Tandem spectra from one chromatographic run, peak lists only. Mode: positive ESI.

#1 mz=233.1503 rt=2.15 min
126.9729=7
138.0451=13
154.1227=9
155.0374=5
170.0498=12
184.0687=11
191.1515=2
212.0586=6
215.9833=10
220.0596=27
227.9571=6
233.1492=100

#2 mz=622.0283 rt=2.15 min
138.0639=5
254.9213=7
267.9420=6
309.9494=7
357.8095=7
413.9988=6
415.8528=7
456.0448=5
475.9916=5
507.1151=5
524.2989=6
532.3515=6
540.0032=14
622.0338=100

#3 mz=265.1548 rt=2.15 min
113.0167=11
125.0355=12
146.0175=8
154.1309=5
161.0969=9
166.0851=33
175.0615=11
185.1342=5
199.1432=9
205.0801=8
220.1347=8
223.0077=13
224.9623=7
265.1537=100

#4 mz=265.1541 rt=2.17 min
104.0578=22
120.0828=24
121.0778=28
124.0396=20
160.0571=27
166.0838=44
175.0614=30
184.1570=20
190.0692=32
191.0281=19
205.0763=19
212.0757=28
234.0891=32
265.1535=100

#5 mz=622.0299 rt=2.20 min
185.0899=7
246.9217=10
247.9301=6
267.9382=9
268.0742=7
287.9508=10
291.0790=6
337.1153=6
368.3359=8
413.9803=7
450.2288=6
458.8197=6
540.0070=11
622.0278=100

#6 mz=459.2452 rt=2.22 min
97.0288=19
133.0865=29
141.0574=18
153.0555=43
171.0640=41
185.0818=37
195.1227=36
215.0912=100
229.1083=32
259.1173=90
260.1233=22
303.1407=66
427.2137=51
428.2206=21

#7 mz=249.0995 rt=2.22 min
117.0964=11
118.0304=9
145.0141=10
159.0467=10
160.0533=21
166.0558=12
168.0589=10
180.0541=9
187.0304=13
196.0694=10
227.0843=16
232.1109=10
233.0870=34
249.0983=100

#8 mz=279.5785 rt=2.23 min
97.0272=12
177.0083=20
185.0841=100
189.9748=15
198.0891=20
209.0693=16
241.0382=33
244.0574=15
249.1001=17
259.0656=21
268.0727=39
269.9110=14
277.0759=42
278.0777=13

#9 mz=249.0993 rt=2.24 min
123.0344=3
146.0418=3
152.0378=3
155.0485=3
161.0499=3
174.0543=5
190.0607=3
201.0504=3
202.0678=3
207.0539=10
219.0793=4
233.0863=8
234.0861=4
249.0996=100

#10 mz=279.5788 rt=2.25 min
115.0795=16
134.1195=22
158.9983=28
161.0098=20
171.0585=26
185.0799=26
200.0027=16
229.0435=25
249.0939=21
255.0516=18
260.0695=17
260.2183=16
268.0697=100
277.0704=16

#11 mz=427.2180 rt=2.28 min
102.1360=25
147.1293=25
153.0557=100
193.1090=35
215.0914=44
259.1194=52
260.1191=47
277.0668=26
277.1295=31
303.1379=57
304.1483=25
327.2055=37
411.2070=26
427.2187=30

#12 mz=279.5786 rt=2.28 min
99.9798=13
111.1168=10
177.0216=10
178.0366=12
185.0809=39
186.0819=11
193.0490=11
196.0553=10
217.0522=12
259.0688=64
260.0595=13
263.0925=10
268.0694=100
277.0747=21

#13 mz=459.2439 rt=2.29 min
109.0298=23
151.0949=30
153.0544=57
195.1248=27
215.0905=100
216.0929=20
241.1053=23
259.1183=100
260.1227=31
303.1420=94
321.1539=18
347.1664=18
427.2189=46
428.2167=27

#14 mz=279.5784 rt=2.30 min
155.0699=26
184.0599=24
185.0765=52
211.0549=35
221.0302=42
224.9014=37
252.0513=28
259.0641=99
261.0619=33
263.0878=45
263.2809=25
268.0692=57
277.0762=100
277.9379=24

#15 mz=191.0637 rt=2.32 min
138.0337=46
144.9990=26
152.9728=34
168.0741=26
171.0811=41
174.9751=100
183.0149=15
191.0668=98

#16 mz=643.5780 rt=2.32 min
183.0779=100
196.0854=8
245.8654=9
277.0860=8
311.1327=7
351.9943=8
400.9330=8
418.8947=9
419.4433=8
488.8267=8
542.9175=7
558.0229=7
607.6499=11
637.7722=9

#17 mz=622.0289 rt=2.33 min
195.1040=5
245.9380=4
311.9586=5
334.9323=5
365.1365=5
393.9703=5
396.8933=5
457.0001=4
477.9872=4
540.0131=12
541.6601=4
560.6265=5
573.8909=4
622.0324=100

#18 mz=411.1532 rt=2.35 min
132.0769=11
182.0869=11
209.0603=13
215.0486=12
220.1109=12
223.0444=11
267.1185=12
321.1203=22
363.1330=11
365.1488=100
366.1501=12
401.3970=11
408.9643=11
409.1862=63

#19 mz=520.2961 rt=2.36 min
133.0838=11
153.0569=8
177.1139=13
185.0797=17
215.0917=21
229.1021=11
239.1484=16
259.1178=41
273.1344=15
303.1440=30
347.1713=22
471.2420=100
472.2492=27
503.2634=8

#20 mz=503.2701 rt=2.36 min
133.0837=14
153.0553=28
171.0646=16
185.0812=24
195.1231=28
215.0899=41
229.1073=15
259.1184=100
260.1202=17
273.1368=11
303.1433=48
347.1696=27
471.2443=46
472.2455=18

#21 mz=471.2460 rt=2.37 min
121.0621=30
153.0538=36
154.0602=31
171.0677=35
177.1168=51
195.1239=35
215.0908=33
229.1089=69
239.1464=39
259.1202=100
312.0575=33
331.0782=29
460.8578=33
471.2420=73

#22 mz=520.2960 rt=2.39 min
133.0854=14
153.0559=17
177.1115=13
195.1220=21
215.0921=16
239.1513=11
259.1185=41
271.1139=32
303.1437=73
304.1476=10
347.1692=60
348.1728=13
471.2436=100
472.2449=24

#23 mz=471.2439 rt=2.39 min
153.0606=44
171.0634=32
185.0859=25
215.0891=42
239.1505=25
259.1205=89
260.1232=28
271.1058=20
273.1345=19
303.1449=100
304.1409=20
347.1693=97
387.8194=26
471.2391=46

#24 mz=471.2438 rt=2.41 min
153.0529=100
195.1220=24
197.0797=33
215.0966=31
241.1066=28
254.9292=25
259.1206=29
260.1149=21
303.1413=82
304.1488=33
326.0529=21
347.1672=68
348.1687=70
469.1754=23

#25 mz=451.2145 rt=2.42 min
152.0417=10
189.0439=9
233.0804=19
244.0171=9
249.1017=8
290.0871=10
308.1187=11
338.8836=10
377.6824=9
379.0815=10
390.3414=10
403.2263=9
413.2797=8
451.2163=100

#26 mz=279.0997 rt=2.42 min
101.0619=31
129.1031=40
171.0750=41
179.0001=31
187.1076=34
198.0839=34
205.0112=33
210.0519=100
249.0430=76
253.0829=33
255.0918=40
263.0900=76
269.9144=44
277.0501=45

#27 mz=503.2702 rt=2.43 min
151.0981=23
153.0548=69
171.0651=16
195.1242=43
215.0911=51
239.1470=22
241.1066=16
259.1173=100
260.1245=17
303.1447=76
304.1472=25
321.1559=17
347.1697=55
471.2427=29

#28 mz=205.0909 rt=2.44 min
103.0758=1
126.0451=1
139.0506=2
145.0163=1
151.0724=1
161.0660=10
174.0785=1
179.0053=1
183.0790=12
184.0761=1
186.9283=1
189.0431=5
193.0624=1
205.0906=100

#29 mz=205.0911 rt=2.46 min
117.0387=1
126.0475=1
139.0507=1
148.0540=1
160.0550=1
161.0655=17
161.0921=1
163.0272=1
164.0768=1
182.0698=1
183.0781=19
188.9628=1
189.0447=3
205.0910=100

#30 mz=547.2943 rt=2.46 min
133.0883=19
153.0558=26
185.0799=21
195.1243=34
197.0809=26
215.0907=59
239.1479=20
241.1067=22
259.1147=62
283.1736=21
303.1439=100
304.1430=22
347.1714=19
515.2715=82

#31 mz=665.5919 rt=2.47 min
161.0614=8
178.1195=7
183.0781=13
205.0922=100
208.0085=8
233.0730=10
293.1260=7
328.8419=7
341.0737=7
440.1177=7
463.1269=7
483.3289=6
567.2080=7
571.2496=9

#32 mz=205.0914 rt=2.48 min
137.0134=2
139.0493=3
148.1014=3
160.0509=3
161.0646=13
163.0272=4
163.0504=3
183.0782=38
185.0706=6
189.0410=8
205.0916=100

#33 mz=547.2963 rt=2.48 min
133.0864=22
153.0553=22
185.0801=16
195.1236=15
197.0807=16
215.0920=24
259.1175=58
293.1252=12
303.1441=100
304.1497=14
347.1701=61
391.1989=13
515.2700=45
516.2710=11

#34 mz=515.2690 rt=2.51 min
125.0619=27
153.0576=62
195.1253=42
197.0815=36
215.0907=85
239.1495=23
259.1168=86
261.1446=29
285.1367=38
303.1423=47
347.1693=100
391.1963=88
392.2135=28
515.2644=25

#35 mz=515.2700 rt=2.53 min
109.0266=35
151.1004=49
153.0557=75
177.1129=20
195.1194=29
215.0928=40
259.1174=69
260.1258=35
283.1682=19
293.1265=100
304.1448=19
347.1695=64
365.1806=26
391.1987=38

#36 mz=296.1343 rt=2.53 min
126.0545=12
133.0471=17
151.1017=12
191.0452=12
191.0660=13
195.0590=29
202.0493=11
211.0417=13
233.0385=12
236.9961=11
265.1070=15
276.9418=10
294.1281=100
296.1360=35

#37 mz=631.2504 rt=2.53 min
189.0481=5
207.0540=12
273.0648=5
303.0657=4
347.1006=5
365.1070=6
391.1209=8
453.1729=5
523.9815=5
541.2143=7
569.2795=4
585.2438=100
586.2413=22
593.1520=4

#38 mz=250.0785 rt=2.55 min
107.0448=10
109.0545=9
112.9906=13
133.0508=15
137.0291=10
152.9886=11
154.0182=10
179.0650=11
184.0554=25
194.0675=20
201.0074=22
202.0644=15
237.0280=13
250.0786=100

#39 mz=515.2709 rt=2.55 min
89.0641=32
153.0540=62
153.0779=32
175.0963=27
185.0795=47
195.1218=44
215.0916=66
229.9579=30
259.1159=100
303.1220=32
347.1711=46
391.1918=40
401.9797=33
501.8775=27

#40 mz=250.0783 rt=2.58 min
98.9780=7
107.0481=21
159.0004=13
184.0034=10
193.0610=23
201.0081=26
207.0124=7
219.0204=6
221.0519=8
223.0630=9
237.0303=7
239.0560=7
241.0752=16
250.0780=100

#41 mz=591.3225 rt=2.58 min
133.0865=15
153.0559=29
177.1125=13
185.0835=16
197.0818=21
215.0909=24
239.1486=18
259.1190=47
303.1444=90
315.1371=16
347.1718=100
348.1708=23
391.1965=36
559.2955=42

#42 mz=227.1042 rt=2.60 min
109.0600=3
109.1039=4
153.0557=4
161.0639=19
162.0632=3
167.0709=5
183.0803=6
184.9673=4
196.0874=4
201.0069=3
205.0900=39
207.0553=3
209.1496=4
227.1048=100

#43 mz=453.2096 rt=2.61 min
120.0833=4
209.0638=4
221.0775=4
300.9976=4
303.0506=4
326.1138=4
328.6740=4
364.1137=5
423.1132=4
433.7166=4
447.5383=5
451.2102=23
451.3118=5
453.2093=100

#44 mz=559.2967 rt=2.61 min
153.0598=23
171.0655=16
177.1096=24
197.0803=33
215.0918=20
229.1076=16
259.1143=38
303.1418=64
347.1685=100
348.1679=20
391.2031=27
435.2279=58
436.2119=16
559.2940=29

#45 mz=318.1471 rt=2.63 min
89.0635=11
133.0870=11
162.0652=11
188.0715=14
195.0614=12
205.0982=9
219.0840=11
233.0706=11
248.0813=9
261.1043=9
295.1180=11
300.1244=22
316.1405=55
318.1503=100

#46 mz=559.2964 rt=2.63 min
133.0898=37
195.1303=18
197.0839=27
227.1048=19
239.1477=44
241.1052=18
259.1112=38
303.1555=18
347.1687=100
348.1728=19
391.1985=57
392.1962=34
409.2021=19
435.2203=31

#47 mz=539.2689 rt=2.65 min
234.0903=2
256.0405=3
284.9746=3
309.0883=3
423.1569=2
424.1727=2
476.0547=2
485.5591=3
498.4895=7
507.4975=12
508.0165=4
509.9968=2
537.1865=2
539.2667=100

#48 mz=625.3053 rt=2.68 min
126.0611=2
173.0676=2
259.0703=2
274.9308=2
315.1375=7
331.1538=2
337.1593=9
337.6557=6
356.1272=2
484.2222=3
571.5558=2
622.0258=11
623.0355=7
625.3038=100

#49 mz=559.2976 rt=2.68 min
100.1137=26
153.0553=73
177.1131=47
240.0938=34
259.1218=100
286.1381=31
303.1418=91
304.1561=47
347.1709=78
348.1694=38
391.1978=30
435.2208=34
446.0907=31
535.5484=34

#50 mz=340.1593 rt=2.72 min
158.9962=4
239.0772=4
249.1120=4
251.0793=4
269.0097=7
271.0614=4
316.1379=4
320.1027=13
329.1095=4
337.6579=7
338.1096=5
338.1554=26
338.6572=11
340.1600=100

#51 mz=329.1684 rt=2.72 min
109.0291=27
129.0517=20
153.0522=18
167.0683=23
173.0793=100
181.0884=21
217.1062=49
249.1183=22
252.1028=15
259.1176=20
261.1301=50
285.1378=17
305.1526=16
320.1017=96

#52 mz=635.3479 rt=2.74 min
133.0854=16
153.0544=41
197.0806=17
239.1492=21
241.1066=19
259.1178=66
285.1346=20
303.1442=100
304.1469=15
347.1689=75
391.1967=58
392.1990=14
435.2226=43
603.3212=36

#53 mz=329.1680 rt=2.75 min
109.0300=45
129.0522=69
133.0947=48
153.0545=46
173.0775=40
193.0680=45
217.1048=76
261.1373=33
278.0836=32
303.1442=61
305.1536=33
312.9287=31
320.1019=100
329.1692=91

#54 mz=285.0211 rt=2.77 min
98.9799=16
99.0784=15
108.0473=19
121.1030=14
133.0914=13
156.0110=69
157.1507=14
208.1367=15
231.1381=13
265.1353=12
267.0078=15
275.0773=16
283.1703=24
285.0169=100

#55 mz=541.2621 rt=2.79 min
120.0836=3
170.9366=3
219.0973=4
278.1110=3
309.0478=3
310.0699=3
359.1630=7
359.6617=3
422.4091=3
507.4765=3
509.7455=3
517.2169=3
539.2662=21
541.2639=100

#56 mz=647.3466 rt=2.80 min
125.0652=32
133.0860=39
151.0922=31
215.0914=35
241.1178=31
285.1348=33
303.1416=100
329.1547=34
391.1951=34
435.2264=45
479.2491=38
488.2244=30
523.2713=42
645.2908=33

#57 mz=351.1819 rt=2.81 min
89.0595=27
109.0293=26
133.0855=24
173.0780=60
195.1216=32
215.0875=17
217.1043=100
259.1138=21
261.1300=56
303.1451=15
305.1570=44
347.1665=29
349.1819=33
351.1823=57

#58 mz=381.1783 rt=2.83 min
173.0801=6
189.0453=4
207.0544=3
217.1047=4
233.0702=5
251.0783=3
261.1310=4
277.0952=3
305.1574=4
347.1710=2
349.1832=2
359.1668=4
365.1664=5
381.1772=100

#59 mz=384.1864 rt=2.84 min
133.0871=3
173.0778=5
217.1072=5
219.0806=2
261.1331=3
263.1056=3
305.1528=3
347.1674=4
349.1850=3
381.1842=2
381.6781=18
382.1783=18
382.6810=5
384.1858=100

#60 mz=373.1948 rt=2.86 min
89.0598=22
133.0866=41
153.0560=44
173.0793=98
217.1048=100
218.1095=22
239.1487=22
241.1069=27
261.1326=79
285.1317=29
303.1466=26
305.1568=45
347.1719=24
349.1837=44

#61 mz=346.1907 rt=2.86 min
107.0718=52
109.0273=45
133.0892=100
189.0051=46
193.0487=62
195.1252=56
213.1596=50
239.1463=48
241.1047=48
249.1086=65
261.0670=40
283.1781=44
296.0887=47
314.1044=49

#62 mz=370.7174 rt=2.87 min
89.0606=23
109.0288=58
133.0847=93
151.0979=25
153.0505=26
173.0756=54
195.1240=87
217.1058=100
239.1484=26
261.1335=55
283.1773=31
285.1330=36
305.1633=26
347.1671=50

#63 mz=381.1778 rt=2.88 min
133.0868=5
160.0558=5
173.0785=6
189.0441=7
207.0557=7
217.1028=9
233.0695=8
241.1063=4
261.1312=6
277.0951=6
305.1616=4
359.1658=4
365.1629=4
381.1780=100

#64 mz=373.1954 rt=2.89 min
109.0273=43
129.0533=45
133.0845=27
153.0538=45
173.0790=100
217.1041=82
239.1504=60
261.1288=76
262.1328=52
303.1414=56
305.1536=76
347.1723=39
349.1825=42
373.1919=33

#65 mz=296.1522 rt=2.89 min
99.0800=14
113.0918=13
139.0542=16
140.0508=14
155.0835=15
170.0120=15
181.0484=20
245.1503=13
246.1509=19
251.0000=13
273.1196=23
278.0630=17
294.1065=21
296.1501=100

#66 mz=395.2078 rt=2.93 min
89.0602=39
133.0853=49
153.0536=46
173.0792=75
217.1033=83
218.1067=16
239.1495=20
241.1054=36
261.1302=100
273.1340=17
285.1305=19
305.1581=81
349.1822=51
391.1972=31

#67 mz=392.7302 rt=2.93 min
109.0286=38
133.0871=56
153.0543=100
173.0753=46
195.1204=66
217.1062=48
239.1481=51
241.1126=38
261.1300=69
283.1729=49
285.1327=37
305.1582=50
349.1848=43
391.1987=66

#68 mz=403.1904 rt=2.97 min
133.0865=7
153.0548=9
173.0771=11
189.0414=7
195.1239=10
217.1051=10
233.0714=10
239.1494=7
261.1295=11
305.1558=9
347.1697=7
349.1831=11
391.1958=9
403.1906=100

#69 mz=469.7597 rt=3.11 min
133.0847=88
173.0772=41
217.1056=100
239.1483=64
261.1296=100
285.1297=42
305.1573=97
347.1710=49
349.1851=94
391.1983=55
393.2089=56
435.2223=74
437.2311=50
445.2380=54

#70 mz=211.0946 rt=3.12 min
109.0686=10
109.1014=9
116.0116=8
119.0892=9
135.1171=39
135.1428=14
136.1253=13
149.0628=10
165.1644=10
177.1060=11
193.1531=10
194.1579=10
200.9465=16
211.0909=100

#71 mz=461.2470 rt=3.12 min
89.0608=35
133.0871=35
153.0529=50
173.0774=34
195.1229=57
217.1049=79
239.1513=28
241.1045=29
261.1308=100
285.1324=28
305.1584=85
347.1738=39
349.1833=72
435.2280=62

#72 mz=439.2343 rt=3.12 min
89.0581=56
153.0568=85
217.1096=88
241.1015=62
249.0458=58
261.1222=91
283.1800=55
339.6624=64
347.1632=51
349.1820=61
350.1870=61
371.2343=51
405.1902=100
436.5065=70

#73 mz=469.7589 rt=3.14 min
109.0293=38
133.0851=38
173.0775=37
195.1228=37
197.0827=32
217.1049=89
241.1075=36
261.1329=100
283.1752=38
305.1555=92
347.1654=32
349.1845=44
393.2057=60
437.2297=37

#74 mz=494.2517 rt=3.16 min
89.0613=9
133.0864=11
217.1023=9
239.1497=9
261.1311=16
305.1630=13
349.1809=10
393.2160=11
435.2172=10
479.2529=9
491.2426=14
491.7544=8
492.2480=10
494.2527=100

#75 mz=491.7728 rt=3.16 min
133.0866=84
173.0788=37
177.1096=39
217.1057=69
239.1532=43
261.1297=80
283.1806=46
305.1594=100
327.2071=44
329.1562=76
349.1853=62
393.2114=87
435.2234=44
467.2508=37

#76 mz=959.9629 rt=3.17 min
109.0287=21
133.0840=22
168.0717=21
317.1607=20
373.1871=20
479.2580=41
517.0181=17
567.2988=20
664.7770=18
665.2971=24
685.3543=26
811.5649=19
957.9934=61
959.9695=100

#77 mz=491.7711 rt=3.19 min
109.0278=23
133.0872=51
207.0504=30
217.1037=86
233.0710=26
261.1335=100
262.1309=31
305.1575=30
306.1719=35
349.1825=72
373.1869=27
393.2139=48
437.2383=43
479.2517=40

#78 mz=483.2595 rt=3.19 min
133.0843=26
157.0861=50
173.0764=30
217.1092=50
239.1516=49
256.1730=25
261.1308=100
285.1392=34
289.8697=23
305.1577=77
349.1809=90
391.1997=28
393.2106=24
479.8862=29

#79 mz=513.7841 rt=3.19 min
133.0865=43
217.1110=45
226.0980=36
251.0845=32
283.1741=48
305.1562=100
329.1655=40
349.1795=43
351.2048=45
393.2085=92
394.2231=50
437.2357=50
489.2581=37
508.4992=36

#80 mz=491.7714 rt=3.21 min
133.0874=57
173.0820=49
177.1110=49
195.1223=100
217.1037=73
277.1066=55
298.1327=50
305.1576=55
327.2176=66
348.1725=55
349.1849=58
391.1969=47
393.2069=51
459.2676=63

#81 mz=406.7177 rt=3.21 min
133.0843=17
174.0816=13
193.0689=13
226.0763=23
298.9663=12
318.1764=16
326.8652=18
365.9458=15
374.0554=15
378.1069=15
387.2049=12
388.8900=22
405.1950=21
406.7226=100

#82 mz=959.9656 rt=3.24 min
321.9322=16
325.1758=16
413.1269=20
434.9879=18
506.3145=13
603.6240=14
657.9388=16
711.9575=14
761.4363=19
797.4482=16
846.7408=13
904.1419=22
957.9848=39
959.9636=100

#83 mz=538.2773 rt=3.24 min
130.1048=7
133.9720=9
156.0630=7
159.1220=10
189.0500=8
283.1589=7
305.1717=8
349.1837=14
376.2025=7
437.2570=8
448.1398=8
523.2766=8
535.2706=15
538.2770=100

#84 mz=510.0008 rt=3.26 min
143.1201=29
181.0499=86
182.0529=36
221.0953=29
227.0238=32
233.0747=56
265.0168=31
273.1352=31
355.1553=27
402.2088=34
498.4854=47
505.7722=32
507.4870=61
508.0012=100

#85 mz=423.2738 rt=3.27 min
89.0602=68
133.0858=100
177.1147=55
207.0548=30
232.1291=38
242.0075=20
259.0817=31
285.0610=25
287.0602=20
309.1934=23
335.3891=21
349.1771=21
356.2076=23
415.2545=29

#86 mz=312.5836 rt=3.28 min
181.0490=100
182.0513=20
197.0112=22
215.0226=24
219.0175=9
247.0039=10
255.0417=11
257.0059=11
280.0355=11
283.0230=16
285.0634=29
291.0405=10
295.0453=64
301.0747=60

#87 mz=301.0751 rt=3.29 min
181.0510=100
197.0199=31
198.9643=23
233.0777=36
237.0277=18
238.9025=24
244.0265=21
249.1977=17
259.1913=22
260.9620=36
283.0421=20
299.1255=19
299.2531=33
301.0778=63

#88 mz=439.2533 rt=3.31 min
89.0604=82
111.0723=11
133.0866=100
134.0919=24
144.0828=11
155.0988=11
166.0856=23
177.1126=57
195.1206=16
210.1150=19
239.1504=12
254.1383=14
283.1766=11
310.2031=11

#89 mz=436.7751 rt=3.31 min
89.0596=50
107.0705=10
133.0861=100
155.0977=14
166.0870=10
177.1143=56
221.1375=15
239.1498=12
249.1104=14
254.1450=12
327.2021=11
353.2185=10
415.2494=10
435.2411=15

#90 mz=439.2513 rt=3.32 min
89.0607=68
133.0859=100
157.0815=25
177.1144=43
202.1157=29
231.0994=24
232.1308=29
243.1409=27
249.1171=44
254.1373=35
265.1673=28
341.8938=27
351.2179=28
372.1257=45

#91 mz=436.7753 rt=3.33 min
89.0624=44
109.0623=32
119.0672=42
133.0833=84
165.0458=29
177.1139=100
249.1075=33
326.1270=35
349.0718=36
382.8638=33
411.1114=31
416.1642=34
417.2701=43
435.2368=34

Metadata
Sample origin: Homo sapiens
Mass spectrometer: maXis
This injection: clinical group: healthy; method: C18 reverse phase, ESI positive, maXis; extract: ethanol-water 1:1; material: facial skin swab
Dataset: Shiseido skin samples
